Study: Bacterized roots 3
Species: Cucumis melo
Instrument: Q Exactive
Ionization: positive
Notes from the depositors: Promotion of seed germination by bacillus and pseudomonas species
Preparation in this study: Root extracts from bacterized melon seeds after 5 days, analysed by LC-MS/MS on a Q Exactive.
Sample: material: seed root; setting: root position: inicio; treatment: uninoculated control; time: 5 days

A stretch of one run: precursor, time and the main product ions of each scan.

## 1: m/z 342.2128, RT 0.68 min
89.0598 / 1620; 117.0911 / 707; 135.1017 / 10000; 342.2124 / 1981.

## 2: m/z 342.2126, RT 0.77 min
89.0598 / 1395; 117.0912 / 428; 135.1016 / 10000; 342.2130 / 1487.

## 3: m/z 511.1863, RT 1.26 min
124.0074 / 286; 142.0179 / 2019; 160.0289 / 1096; 164.0384 / 648; 206.0490 / 277; 218.0491 / 789; 231.0808 / 1476; 249.0910 / 491; 275.0396 / 201; 275.0702 / 8584; 293.0808 / 10000; 493.1763 / 803; 511.1863 / 3257.

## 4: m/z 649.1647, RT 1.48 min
98.9754 / 2404; 107.0492 / 3040; 116.9862 / 943; 158.9967 / 10000; 177.0073 / 3394; 215.0231 / 291; 219.0181 / 2739; 233.0338 / 2529; 275.0437 / 3264; 307.0706 / 284; 335.0652 / 3833; 353.0761 / 4363; 441.1069 / 1370; 483.1184 / 1716.

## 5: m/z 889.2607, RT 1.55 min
107.0492 / 3503; 170.9974 / 371; 174.9918 / 410; 193.0018 / 1486; 201.0067 / 388; 219.0184 / 3589; 237.0285 / 1294; 239.0232 / 353; 277.0231 / 4731; 295.0337 / 3831; 383.0653 / 10000; 441.1077 / 1274; 459.0792 / 1075; 487.1114 / 969.

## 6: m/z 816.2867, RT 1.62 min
76.0218 / 2113; 107.0492 / 3340; 116.0166 / 327; 130.0500 / 299; 144.0114 / 417; 162.0221 / 3330; 179.0486 / 10000; 182.0638 / 563; 233.0594 / 1526; 245.0590 / 270; 285.0901 / 1818; 308.0907 / 2302; 414.1333 / 2356.

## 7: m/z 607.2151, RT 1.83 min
187.8642 / 262; 261.1732 / 264; 301.1186 / 1361; 343.1280 / 425; 383.1621 / 1769; 445.1026 / 459; 445.1619 / 10000; 452.9988 / 232; 518.5583 / 230; 607.2143 / 3450.

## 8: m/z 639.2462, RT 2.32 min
229.1412 / 3816; 257.1361 / 819; 553.2466 / 3027; 595.2580 / 10000; 639.2459 / 7173.

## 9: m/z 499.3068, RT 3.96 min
97.0650 / 3403; 107.0855 / 3699; 111.0805 / 10000; 135.0809 / 5518; 139.0754 / 5332; 145.1016 / 3438; 147.1169 / 5571; 189.1275 / 5952; 263.1792 / 3623; 341.2108 / 3411; 369.2060 / 3264; 463.2849 / 3352; 481.2939 / 5610; 499.3135 / 5469.

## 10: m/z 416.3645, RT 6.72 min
122.0727 / 209; 150.0676 / 3015; 151.0756 / 9346; 152.0816 / 797; 164.0831 / 234; 177.0911 / 499; 191.1069 / 3411; 416.3649 / 10000.

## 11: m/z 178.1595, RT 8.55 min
88.0217 / 2112; 91.0547 / 1687; 113.9639 / 408; 119.0490 / 3088; 131.9743 / 1705; 136.9319 / 493; 141.9582 / 503; 149.9849 / 528; 154.9418 / 1791; 172.9530 / 5112; 178.1592 / 10000.
